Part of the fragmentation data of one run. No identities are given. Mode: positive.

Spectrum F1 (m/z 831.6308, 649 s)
831.6254 999
267.0945 43
766.5601 42
221.0791 35
683.4440 31
415.0459 30
285.0861 30
342.0254 29
683.4178 28
684.4266 27
694.4244 25
773.6008 25
174.9553 25
765.5176 25

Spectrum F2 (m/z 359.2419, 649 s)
359.2370 999
163.0025 184
116.9813 181
357.3008 157
324.0844 135
253.1234 120
190.9958 111
357.1523 109
301.1801 107

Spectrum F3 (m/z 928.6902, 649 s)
718.2520 999
362.1585 889
336.1787 879
843.6302 861
926.6641 797
231.0695 752
756.5836 733
868.6513 678
624.5281 632
314.1368 614
643.3858 605
494.2900 596
416.0460 586
533.0037 568

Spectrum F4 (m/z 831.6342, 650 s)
831.6353 999
355.0743 47
341.0283 31
757.0082 30
267.0865 28
828.1585 27
787.4799 25
299.0610 25
720.4760 25
765.5350 24
733.5374 22
203.0763 21
355.0466 21
309.2858 21

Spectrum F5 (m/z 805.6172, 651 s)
805.6190 999
683.4117 493
215.9902 483
762.9694 436
194.1206 386
561.4828 330
267.1639 326
802.5384 290
802.1875 273
735.3767 266
802.6034 236
661.5681 233
126.9539 230
394.1725 220

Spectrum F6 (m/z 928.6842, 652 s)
928.6942 999
871.6558 122
224.9262 113
362.1479 112
430.1386 92
489.3310 86
645.4409 84
288.1558 83
884.9752 79
816.5604 76
651.1958 74
868.6685 73
885.0308 72
145.9508 67

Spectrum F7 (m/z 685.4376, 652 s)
685.4389 999
563.4968 394
386.3147 210
359.0234 173
222.0889 161
619.2597 155
683.4592 151
137.0638 138
617.5048 136
308.8968 135
200.9477 131
546.3503 128
167.0551 118
564.5208 118

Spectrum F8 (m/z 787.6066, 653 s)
787.6073 999
720.4684 264
785.5265 128
784.5671 105
785.5706 99
127.0894 99
603.3503 96
721.4291 92
785.6296 79
403.0111 73
720.4131 72
195.0133 70
786.0626 70
185.9839 67

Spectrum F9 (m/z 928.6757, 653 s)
928.6810 999
380.1981 103
315.1784 98
838.8331 82
902.3289 79
449.1994 78
926.6619 75
811.3878 74
229.1025 72
797.5836 70
866.6473 70
271.1639 69
306.1076 66
744.5321 64

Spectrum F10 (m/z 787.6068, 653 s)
787.6135 999
720.4532 172
195.0054 102
785.6384 50
209.1109 49
785.5056 48
185.9931 44
786.0220 43
785.5587 42
785.1332 40
196.0103 37
721.4656 34
784.6112 33
213.1025 31

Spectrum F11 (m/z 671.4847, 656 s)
603.4911 999
604.5097 587
604.4503 401
603.5702 330
603.4097 262
629.4008 257
640.3976 216
669.4299 208
316.9621 199
668.3306 191
366.2094 189
531.4498 182
629.4620 176
669.6816 172

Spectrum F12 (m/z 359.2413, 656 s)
115.9658 999
187.0934 947
263.0421 865
195.0005 793
134.9847 762
276.1157 752
357.2435 721
176.9821 669
237.1150 649
253.1453 474
334.9391 422
357.1860 319

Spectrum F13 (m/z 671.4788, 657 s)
603.4884 999
164.0099 370
604.5085 343
669.3854 190
605.4957 171
402.2256 150
669.5219 149
531.4323 138
669.5674 138
325.2800 135
213.0175 129
573.5254 129
234.1408 126
537.3815 125

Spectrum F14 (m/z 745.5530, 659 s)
745.5613 999
743.5816 622
633.4473 486
521.3214 163
522.3093 147
633.3589 146
195.0012 114
200.0926 67
687.5536 67
742.5023 67
634.3928 65
742.9959 65
591.3224 64
111.1215 63

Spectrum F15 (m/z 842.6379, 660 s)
840.6019 999
840.6555 675
731.5046 587
731.5994 436
502.3659 382
637.4426 382
728.5298 344
191.0493 327
712.9636 319
730.5413 319
839.7105 311
222.9726 306
471.1839 302
563.3712 302

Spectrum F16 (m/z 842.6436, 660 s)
842.6375 999
840.6298 167
730.5236 149
840.9175 89
696.5211 75
633.4346 54
731.5368 54
613.0050 50
157.1033 48
271.1313 48
311.1533 48
753.5760 44
362.9254 44
445.2480 41

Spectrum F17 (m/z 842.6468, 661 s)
842.6477 999
730.5237 159
840.6349 123
730.4650 60
801.5182 45
728.5200 44
216.9192 43
605.4410 43
318.1339 41
447.3456 39
117.9943 37
178.2196 37
732.5068 37
753.4796 36

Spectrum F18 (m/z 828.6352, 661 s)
391.2802 999
392.2872 321
267.1603 261
771.5878 235
824.4610 225
575.4418 199
194.1318 182
824.4948 182
825.4489 174
222.1647 167
338.9114 155
207.1367 152
208.1468 149
191.0691 141

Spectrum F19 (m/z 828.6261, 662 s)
391.2965 999
575.4523 458
826.7696 352
221.0707 337
194.1239 298
285.1244 281
195.1488 262
825.4741 252
391.2261 242
420.9563 242
576.3859 228
236.0266 226
389.6600 221
207.1480 218

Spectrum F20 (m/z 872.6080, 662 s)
872.6071 999
666.9962 300
351.1042 289
173.1487 280
294.2089 260
196.0088 258
817.1486 215
362.9637 212
261.1277 206
631.0226 204
530.9088 201
709.0175 184
694.4874 181
610.4342 170

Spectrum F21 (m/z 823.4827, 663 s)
823.4858 999
391.2734 238
166.1079 222
258.1191 166
657.4570 160
563.4673 158
106.0353 156
189.1343 151
198.9768 149
164.9122 143
673.5547 141
583.4684 136
181.0898 130
575.4219 130

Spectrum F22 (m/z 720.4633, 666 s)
720.4650 999
106.9672 180
603.5442 147
195.0108 140
184.8986 127
257.0629 125
102.0791 122
677.4858 118
717.6714 118
166.1225 117
329.2709 117
718.7191 116
452.2203 114
413.2267 113

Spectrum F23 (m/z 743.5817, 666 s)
635.4566 999
195.0095 534
633.4512 474
521.3126 404
109.0981 323
413.2263 302
604.5642 302
523.3250 299
480.4179 290
703.3151 284
740.2307 284
411.2358 275
120.9630 263
176.9920 260

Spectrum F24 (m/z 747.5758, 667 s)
747.5809 999
635.4359 185
745.5767 169
745.5381 97
636.4623 95
195.0036 69
523.3101 42
505.3217 41
633.4683 39
523.3627 38
633.4202 35
198.0602 34
634.4456 34
637.4785 34

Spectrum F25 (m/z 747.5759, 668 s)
747.5751 999
745.5536 624
635.4634 224
195.0047 192
636.4623 192
634.4606 160
635.3835 159
633.4499 155
449.1979 146
459.3225 128
521.3356 124
633.3972 103
99.0841 95
744.8157 94

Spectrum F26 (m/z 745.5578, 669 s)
745.5593 999
633.4371 371
195.0038 119
635.4481 112
634.4713 96
636.4666 89
634.4315 86
523.3439 73
743.5841 59
551.5054 58
521.3461 57
111.0208 55
124.9414 53
523.2711 53

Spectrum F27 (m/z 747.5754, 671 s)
745.5871 999
745.5398 973
633.4036 317
635.4950 314
635.4606 302
633.4597 231
211.0616 217
521.3246 160
636.4810 154
195.0103 153
706.5729 147
633.5171 141
745.4510 139
729.0704 138

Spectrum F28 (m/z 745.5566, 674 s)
745.5619 999
633.4539 280
195.0146 224
115.0231 104
633.3727 94
635.4853 93
552.5186 88
702.4534 78
299.1783 75
183.0370 73
521.3668 72
413.2145 63
439.1565 62
551.5378 60

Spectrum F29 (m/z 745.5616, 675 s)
745.5535 999
633.4367 581
195.0051 419
634.4100 403
743.5236 307
521.3024 255
409.1964 217
460.3268 172
167.9852 164
251.1204 159
743.4586 157
676.5494 154
409.2366 146
728.8159 143

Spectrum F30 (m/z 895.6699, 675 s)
895.6788 999
142.9449 93
893.3293 80
139.0830 75
292.1605 70
893.0338 62
833.0448 54
283.2665 53
761.8967 48
668.3857 44
363.0537 43
833.6392 42
580.9893 42
803.4046 42

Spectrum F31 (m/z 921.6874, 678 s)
921.7010 999
919.5880 92
110.9593 89
397.0938 87
430.2334 78
281.0531 75
349.3086 74
918.6371 70
285.1578 69
479.1814 67
917.1993 59
313.0454 53
403.1054 51
289.0313 47

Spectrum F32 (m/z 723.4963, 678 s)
720.4473 999
721.4691 708
120.9641 381
164.0083 379
95.0789 372
626.5259 345
603.5255 300
415.1674 286
164.1175 259
313.2320 252
114.0505 247
132.9866 241
658.6926 234
677.4003 234

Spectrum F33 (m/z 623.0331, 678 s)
623.0336 999
540.0116 962
476.0015 318
478.9897 227
558.0413 199
269.9349 124
413.9639 121
248.9813 117
395.0233 113
331.9520 107
478.0113 107
541.0026 100
180.9588 97
206.9627 91

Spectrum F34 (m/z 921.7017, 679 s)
921.6934 999
856.5487 62
567.9648 55
217.0259 53
261.1577 53
781.5845 47
580.3414 44
720.4368 44
309.2884 43
423.1497 43
404.0981 42
531.1959 38
568.9925 37
349.9889 33

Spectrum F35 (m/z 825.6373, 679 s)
825.6353 999
317.2123 123
822.1936 121
480.3500 109
822.8678 107
687.5935 100
822.3956 100
582.4799 98
536.2117 96
380.9328 89
610.4532 89
459.2478 83
523.4406 78
153.1256 77

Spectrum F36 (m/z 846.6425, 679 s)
846.6378 999
844.5342 167
734.5106 127
735.5340 116
242.0952 112
667.4410 111
151.0444 110
216.9290 110
267.1451 103
161.0190 100
409.1811 100
162.9928 95
355.0763 94
206.1388 87

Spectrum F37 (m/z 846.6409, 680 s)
846.6341 999
283.2583 165
323.2145 153
96.0837 147
841.8926 142
661.7576 125
844.5452 115
564.0281 112
844.0197 110
177.0863 109
226.9516 105
221.0912 98
238.9644 93
370.0476 92

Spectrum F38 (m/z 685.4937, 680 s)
617.4998 999
618.5161 700
586.5095 340
617.5532 312
565.5084 217
564.5265 185
253.9155 170
486.4674 168
346.2483 158
523.9978 154
682.2284 152
115.0881 146
201.1272 146
362.2340 146

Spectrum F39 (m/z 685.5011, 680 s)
617.5125 999
618.5244 586
563.5045 332
683.4805 238
403.3143 236
654.1882 209
369.2816 203
564.5443 194
545.3764 180
109.1023 178
419.0579 170
111.0826 167
564.4897 163
399.3586 161

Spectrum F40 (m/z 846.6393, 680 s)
846.6402 999
604.4510 110
309.2788 108
667.4268 102
456.9381 95
844.6003 92
710.9855 91
803.2449 91
277.0391 87
452.9895 86
843.5668 83
409.7735 82
613.0943 82
115.9691 81

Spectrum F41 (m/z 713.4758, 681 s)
713.4839 999
647.5774 178
711.4522 161
120.9655 151
643.5274 126
183.1434 115
219.1747 113
257.1860 113
243.2155 112
433.2330 109
647.6340 106
709.3250 105
226.9547 102
242.0928 100

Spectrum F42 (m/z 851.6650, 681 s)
851.6683 999
551.5825 44
720.4918 41
157.1167 41
522.3508 37
849.6775 33
560.3629 32
355.0846 31
713.4858 30
507.2438 29
847.6091 29
417.1363 29
174.9432 27
848.1691 26

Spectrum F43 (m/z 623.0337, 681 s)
540.0064 999
477.9929 583
541.0056 360
497.9998 267
204.9868 219
269.9631 215
393.9696 209
209.0168 207
286.9463 203
457.9788 201
620.3438 199
413.9873 191
620.3893 189
183.0526 181

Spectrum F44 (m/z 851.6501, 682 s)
851.6550 999
713.4923 57
848.6328 55
735.9856 45
256.9269 44
645.5317 41
714.5013 40
814.9720 38
683.4675 35
494.0176 33
722.4758 31
811.0195 30
567.1393 30
217.1590 29

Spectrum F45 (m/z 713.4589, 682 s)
713.4550 999
249.0416 167
129.9773 148
224.9152 148
325.1108 130
137.0676 127
345.1743 125
355.3280 122
109.1009 119
332.0431 111
613.5283 111
711.4462 111
711.5068 105
587.9712 102

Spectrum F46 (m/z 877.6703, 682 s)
877.6722 999
437.2093 109
841.0012 89
415.0003 79
160.9142 74
874.1238 68
303.0044 62
753.5767 60
239.1413 57
748.4071 56
356.9715 54
164.0001 53
720.4597 52
290.0955 50

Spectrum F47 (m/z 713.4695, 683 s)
713.4625 999
591.5166 202
95.0851 196
209.1894 144
615.5336 141
710.5283 140
139.0643 138
538.6315 125
711.4918 123
226.9469 122
329.9690 120
104.0050 119
407.4046 118
613.5010 116

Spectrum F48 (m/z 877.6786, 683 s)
877.6796 999
310.2927 56
874.9282 51
699.0201 49
875.6495 48
461.0885 45
309.2971 43
739.4835 42
222.9931 40
767.4580 39
808.4980 39
260.9218 37
706.4352 34
873.7061 30

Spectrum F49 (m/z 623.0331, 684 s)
540.0091 999
623.0240 528
455.9856 370
476.0011 328
558.0215 250
477.9841 203
539.9298 203
253.0722 193
351.9402 182
249.7576 180
243.0466 175
383.3288 175
290.0180 170
393.9648 170

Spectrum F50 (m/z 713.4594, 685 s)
713.4578 999
245.0891 108
615.5388 96
163.1421 93
202.1579 91
552.3024 88
249.0969 85
600.5175 84
149.1173 83
226.9468 80
545.3498 80
183.0754 78
591.5094 78
297.1807 77

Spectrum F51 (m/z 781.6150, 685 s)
781.6110 999
713.4413 182
778.5307 166
779.5237 164
236.0397 153
121.1074 150
745.0214 146
698.8776 136
655.9778 122
613.4622 120
779.5877 120
698.9350 117
275.0562 113
691.4729 110

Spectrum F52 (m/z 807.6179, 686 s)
807.6273 999
251.1391 94
263.1275 89
794.5032 82
177.0953 79
721.4666 79
242.9435 78
337.0091 78
739.4536 78
129.1002 77
221.9538 76
468.9867 75
192.9931 68
203.1810 68

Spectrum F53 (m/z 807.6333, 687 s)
805.5220 999
198.9686 822
146.9948 527
248.1345 491
121.0967 450
669.0746 409
588.5698 382
302.9744 368
335.1564 363
669.4379 363
723.2245 359
721.0391 354
740.9777 350
737.5350 345

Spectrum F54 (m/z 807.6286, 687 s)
807.6370 999
725.4529 44
401.0042 44
739.4496 44
657.0983 40
463.4640 40
476.4434 38
198.9834 37
719.4822 36
226.9522 35
353.1177 32
234.2409 31
437.2021 31
762.5532 31

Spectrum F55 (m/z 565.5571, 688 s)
282.2740 999
310.3112 795
309.3120 241
299.3036 210
281.2973 203
283.2867 200
311.3107 196
327.3296 176
328.3297 154
563.3634 78
176.0793 76
310.3706 73
359.2332 64
359.1587 62

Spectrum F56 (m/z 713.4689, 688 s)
713.4587 999
711.4752 162
220.0821 109
644.5419 98
318.2427 94
280.2492 92
235.1435 90
332.9951 86
574.9751 83
386.2919 82
472.9698 79
123.0500 78
599.5840 78
225.1017 77

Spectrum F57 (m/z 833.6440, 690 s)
833.6526 999
173.0694 31
831.5801 29
218.0992 27
588.5341 27
293.2911 26
794.4208 23
272.1567 23
478.2559 23
579.0233 23
540.8429 22
451.9526 22
714.5036 22
831.6670 22

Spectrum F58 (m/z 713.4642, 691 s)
225.0882 999
135.1162 840
709.6249 702
175.1564 603
95.0896 549
711.4764 549
106.0587 544
137.0703 500
645.5358 490
251.0918 430
173.0539 415
292.1548 401
115.0878 396
173.9169 396

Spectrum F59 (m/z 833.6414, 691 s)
833.6480 999
419.2442 50
469.9712 44
153.0640 44
380.9923 38
191.0121 32
765.4739 32
753.7458 31
503.0597 29
309.2865 29
226.9529 28
303.1559 28
552.4153 28
829.6650 28

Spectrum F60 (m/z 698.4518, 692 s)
164.0123 999
557.4543 708
535.4608 528
655.4161 417
655.3968 379
535.5186 372
656.4608 277
577.5411 268
695.4363 268
695.5142 259
536.5527 248
557.5930 232
413.2433 223
120.9626 221

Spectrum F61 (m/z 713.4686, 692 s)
713.4727 999
239.1019 140
225.0859 82
183.0813 68
109.0973 65
221.1018 64
592.5608 59
182.1842 58
251.1107 56
255.2141 55
711.3543 54
244.2100 53
219.1709 53
187.0680 51

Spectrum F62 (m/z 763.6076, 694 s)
763.6038 999
441.9308 133
205.0297 115
310.2489 107
727.4506 107
209.1318 102
745.1578 102
198.9821 98
503.2913 95
435.2297 86
448.4124 83
214.0877 80
694.6302 78
716.5138 76

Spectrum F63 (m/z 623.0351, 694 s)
540.0229 999
478.0004 498
477.9908 397
558.0342 387
393.9714 383
621.4661 309
456.0009 284
246.0947 251
292.9272 238
416.9648 228
332.9814 214
416.9968 201
413.9939 191
290.9372 189

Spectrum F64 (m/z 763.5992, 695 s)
763.6063 999
120.9605 88
277.0829 78
759.5195 65
695.4324 62
577.0419 62
419.2337 59
221.0624 56
350.9407 52
598.0983 51
690.5424 49
760.1794 47
469.2847 47
761.7139 47

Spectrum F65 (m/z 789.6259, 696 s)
720.4460 999
591.5782 792
167.9783 664
429.1280 597
787.8364 530
787.7529 524
413.2072 500
478.2462 500
185.9664 457
343.2298 451
101.0692 445
281.1278 445
606.3843 445
722.4456 414

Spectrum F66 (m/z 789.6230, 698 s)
789.6266 999
101.0765 130
720.4868 85
158.9638 60
301.0038 55
345.2410 55
752.0157 54
587.5305 52
744.6348 50
787.0378 50
721.2310 43
745.8113 43
786.5359 43
721.0122 43

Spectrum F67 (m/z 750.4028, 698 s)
709.3863 999
711.3851 543
710.3893 427
712.3746 122
713.4721 43
693.3594 39
695.3521 25
691.4656 24
696.3500 23
747.4974 18
566.3486 17
713.3815 17
711.5223 16
95.0879 15

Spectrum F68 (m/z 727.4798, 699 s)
727.4766 999
685.4315 306
561.4935 258
725.4306 184
583.4819 182
725.8158 179
625.5045 165
348.1841 161
724.2574 148
725.4908 145
276.1342 142
383.1671 127
686.4296 125
563.4981 123

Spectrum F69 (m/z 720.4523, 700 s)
167.9785 999
385.3176 958
692.1381 958
718.4986 950
603.5408 925
313.2277 909
717.5430 843
717.5014 827
369.9368 663
676.5743 647
501.3009 597
251.1028 590
706.3999 573
593.2273 565

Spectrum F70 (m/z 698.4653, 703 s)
557.4577 999
164.0116 852
698.4673 436
535.4851 343
655.4172 307
558.4612 238
95.0912 236
396.2083 232
680.3864 218
695.2433 204
557.3920 186
536.4818 184
362.1840 182
656.4471 178

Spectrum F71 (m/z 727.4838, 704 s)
727.4772 999
725.4620 163
685.4286 110
725.5469 83
725.8243 61
445.2334 61
343.3106 58
724.8092 54
724.5583 54
165.0615 53
122.1071 50
164.0058 50
147.1086 49
167.1337 46

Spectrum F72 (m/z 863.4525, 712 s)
727.4758 999
839.5765 141
365.0589 140
860.5990 140
699.5269 138
337.9840 126
693.4355 126
297.2699 124
861.6432 121
646.9738 118
389.0104 114
728.4813 111
694.9301 104
727.6006 104

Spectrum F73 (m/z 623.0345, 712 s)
540.0203 999
558.0246 508
478.9858 413
557.9855 314
478.0003 303
539.9697 285
102.9921 268
290.9398 257
128.0030 253
140.1041 249
276.1992 210
559.0068 201
395.9755 199
373.9501 197

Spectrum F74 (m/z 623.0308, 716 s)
623.0326 999
540.0045 634
558.0029 331
540.0653 314
477.9980 312
97.1047 289
520.0234 239
138.1221 230
184.9819 220
541.9926 218
621.4521 209
292.8929 197
333.1202 197
476.0329 197

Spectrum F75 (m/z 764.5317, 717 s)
727.4653 999
705.4852 469
706.4886 216
453.1557 199
706.4523 187
579.3458 158
579.3829 158
439.3038 136
715.4108 134
198.9339 123
327.0711 122
198.9938 114
531.3025 113
580.3392 111

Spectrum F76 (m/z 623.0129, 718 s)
539.9677 999
478.0225 806
475.9962 719
478.0922 584
540.0438 522
269.9141 481
495.9843 477
393.9441 411
557.9850 407
456.0163 403
435.0165 390
620.3892 374
288.9277 353
240.1037 349

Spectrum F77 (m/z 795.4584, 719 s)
727.4590 999
727.5521 320
727.3782 293
194.9829 198
793.4840 198
728.4958 196
792.5037 145
192.0151 142
260.1553 129
793.4252 129
729.5190 124
641.4484 122
793.6323 122
724.4712 120

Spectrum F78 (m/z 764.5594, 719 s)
727.4841 999
705.5170 704
727.4031 427
705.5800 372
327.0847 346
706.5084 338
728.4924 284
579.3878 276
453.2041 268
579.3438 208
580.3704 200
198.9720 189
579.2887 164
581.3918 161

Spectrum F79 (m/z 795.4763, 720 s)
727.4843 999
728.4785 600
603.5328 316
729.5058 311
792.0925 218
119.0940 214
589.5455 193
731.4997 168
146.0007 160
727.6125 156
633.4114 152
793.5853 135
195.0080 133
198.9554 133

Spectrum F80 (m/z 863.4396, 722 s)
727.4801 999
728.4506 557
728.5328 436
728.4867 410
777.8882 163
542.1439 101
744.6215 101
294.9381 98
860.6904 98
715.0878 89
727.3894 87
452.2086 86
730.5560 84
739.3502 82

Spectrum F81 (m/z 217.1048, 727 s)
217.1026 999
200.1039 103
160.1266 72
161.1070 72
162.1250 63
201.1563 54

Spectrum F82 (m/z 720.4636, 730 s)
720.4603 999
167.9782 245
164.0123 217
287.1888 188
185.9905 156
401.2151 135
579.3777 102
677.4228 99
705.4916 99
706.5146 96
478.2234 85
681.4648 85
583.4526 85
468.2525 81

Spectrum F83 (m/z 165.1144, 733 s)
124.0808 999
123.0709 249
163.1057 244
120.0873 230
125.0810 202
137.1041 191
106.9155 155
106.0642 151
109.0198 147
125.8590 142
135.0857 136
163.1253 130
136.1263 125
108.0867 121

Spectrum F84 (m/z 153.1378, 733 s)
111.1094 999
96.0901 812
125.1047 786
133.0831 728
107.0720 716
123.0835 619
96.0662 580
108.0527 555
137.0866 477
126.0774 471
151.1380 458
110.0684 387
151.0893 387

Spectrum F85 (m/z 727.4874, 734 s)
727.4792 999
583.4661 491
164.0114 271
585.4760 207
226.9547 192
584.4646 182
317.9054 126
682.4633 123
725.4968 118
562.5075 93
464.9300 86
158.9606 85
559.7716 83
109.1010 76

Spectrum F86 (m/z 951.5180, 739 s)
348.9927 999
349.9681 273
350.0466 240
281.2662 229
603.4916 200
401.1627 170
280.2697 163
274.9576 161
577.5236 154
675.3558 154
198.9460 150
476.6565 147
256.9356 145
534.5924 134

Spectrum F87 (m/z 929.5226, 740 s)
603.5309 999
325.2712 346
353.3003 343
349.0075 310
604.5328 285
135.1373 235
251.2332 202
666.6415 192
310.1433 174
233.2287 172
354.3151 169
262.8638 156
578.5146 156
226.9520 151

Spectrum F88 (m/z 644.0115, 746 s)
644.0110 999
115.9815 222
430.2566 200
467.8023 200
214.9203 192
220.8564 186
361.8848 182
413.9586 180
307.8089 178
230.8953 176
178.9810 174
416.7971 174
398.2143 172
228.8632 168

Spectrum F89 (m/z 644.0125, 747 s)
644.0045 999
474.8368 105
468.9732 104
341.9611 86
215.9153 85
425.1487 83
226.9066 82
337.0220 79
562.2951 77
206.9330 75
239.1250 74
269.9416 72
405.7085 72
260.8509 71

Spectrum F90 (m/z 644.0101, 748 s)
230.9011 999
358.0114 774
476.9452 739
282.2975 732
531.7283 704
156.8965 689
538.6739 619
418.7123 612
502.7025 570
379.9995 549
420.1504 549
623.0775 549
632.6534 507
466.8451 492

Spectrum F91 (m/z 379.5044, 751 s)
115.9595 999
313.2036 300
254.9287 250
99.0446 224
213.8918 221
145.0191 205
173.1405 205
175.9840 196
336.2171 195
281.7898 193
306.8880 193
373.9089 172
297.8626 169
134.9708 167

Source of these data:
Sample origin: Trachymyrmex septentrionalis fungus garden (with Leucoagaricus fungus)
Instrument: maXis
Sample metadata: material: fungus garden; latitude and longitude as deposited: 35.86 N, 78.76 W; health: healthy; setting: North Carolina (colony collection site); method: UPLC C18 reversed phase, maXis Q-TOF, ESI positive; extract: dichloromethane-methanol 2:1
Study: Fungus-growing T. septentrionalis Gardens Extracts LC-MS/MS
